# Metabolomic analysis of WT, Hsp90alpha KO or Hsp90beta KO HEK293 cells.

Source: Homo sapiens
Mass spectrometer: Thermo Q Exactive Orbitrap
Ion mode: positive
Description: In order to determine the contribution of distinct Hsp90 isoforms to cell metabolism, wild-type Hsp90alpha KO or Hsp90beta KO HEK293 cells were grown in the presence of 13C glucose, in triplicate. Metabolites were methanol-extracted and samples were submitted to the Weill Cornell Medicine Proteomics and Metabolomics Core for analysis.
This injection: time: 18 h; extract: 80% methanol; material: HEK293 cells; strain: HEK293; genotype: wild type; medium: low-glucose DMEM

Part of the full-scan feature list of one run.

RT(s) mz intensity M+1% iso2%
451 104.053 1.1e6 5 5
452 194.022 6.6e5 6 5
454 267.058 5.5e5 10 -
456 74.096 8.9e5 - -
457 141.066 1.9e6 6 -
461 188.054 4.1e5 7 10
466 102.128 6.2e6 - -
467 148.097 4.4e5 7 -
476 72.081 1.8e6 - -
476 80.049 5.0e5 - -
479 124.087 6.3e5 - -
481 102.128 7.1e6 - -
481 95.060 4.3e5 - -
482 118.086 5.1e7 6 -
482 72.081 3.0e6 5 -
482 312.122 5.0e5 - -
483 70.065 2.6e6 - -
483 116.066 9.5e5 - -
485 130.159 4.8e6 - -
485 384.143 9.7e5 17 11
485 192.576 7.3e5 26 -
485 310.107 6.9e5 15 13
485 122.096 5.8e5 - -
487 116.071 2.0e8 0 5
487 117.074 1.3e7 7 9
487 102.128 7.5e6 - -
487 72.081 2.3e6 - -
487 74.096 9.2e5 - -
487 120.084 4.4e5 - -
488 70.065 3.0e6 7 5
488 170.092 2.3e6 10 -
488 83.060 1.8e6 - -
488 138.052 1.8e6 7 4
488 108.081 1.7e6 - -
488 368.166 9.2e5 28 12
488 253.115 7.2e5 - -
488 255.065 6.3e5 - -
488 157.097 4.9e5 - -
488 192.074 4.6e5 - -
490 116.076 5.8e5 - -
491 160.034 1.3e6 - -
491 81.045 9.6e5 - -
491 117.068 6.1e5 8 -
493 398.123 1.1e6 18 8
493 382.145 4.9e5 31 -
496 324.086 5.1e5 15 6
498 102.128 7.1e6 - -
499 80.049 5.4e5 8 -
500 174.014 6.7e5 - -
500 303.056 4.2e5 11 -
501 141.066 1.1e6 - -
506 102.128 6.7e6 - -
512 182.048 5.8e5 - -
514 162.112 9.1e7 8 1
514 160.133 7.5e6 8 1
514 184.094 5.8e5 8 -
515 83.060 2.4e6 - -
515 81.045 1.1e6 - -
516 74.096 1.1e6 - -
516 165.051 1.0e6 - -
516 189.087 4.2e5 11 -
517 146.117 1.7e7 0 -
517 147.121 1.3e6 3 -
517 147.044 4.6e5 - -
518 265.111 4.7e6 13 5
518 105.110 8.2e5 - -
518 211.069 6.5e5 10 -
518 80.049 5.3e5 - -
520 226.045 9.6e5 10 -
521 104.107 1.5e7 0 -
521 222.055 1.5e6 9 -
521 144.102 1.2e6 8 -
521 105.042 5.0e5 6 -
522 122.081 3.3e6 8 -
522 123.044 7.9e5 11 -
523 182.081 4.7e7 10 1
523 136.076 5.8e6 9 -
523 165.054 5.1e6 10 -
523 234.077 7.4e5 8 5
523 147.044 7.0e5 12 -
523 206.077 5.5e5 - -
524 86.096 3.3e6 - -
524 367.081 7.8e5 15 -
526 132.102 1.6e6 - -
526 192.024 1.2e6 6 -
526 173.092 8.1e5 8 -
527 165.051 1.1e6 - -
528 100.112 5.3e5 10 -
529 86.096 5.3e6 6 -
532 181.028 3.0e6 - -
533 241.049 6.0e5 9 -
534 139.050 6.6e5 7 -
537 170.092 2.0e6 9 -
542 157.061 6.5e5 7 -
542 175.108 6.3e5 9 -
543 102.128 6.8e6 - -
543 277.089 5.4e5 11 -
547 205.068 4.9e5 6 -
552 127.050 8.0e5 6 -
553 385.128 3.3e6 15 7
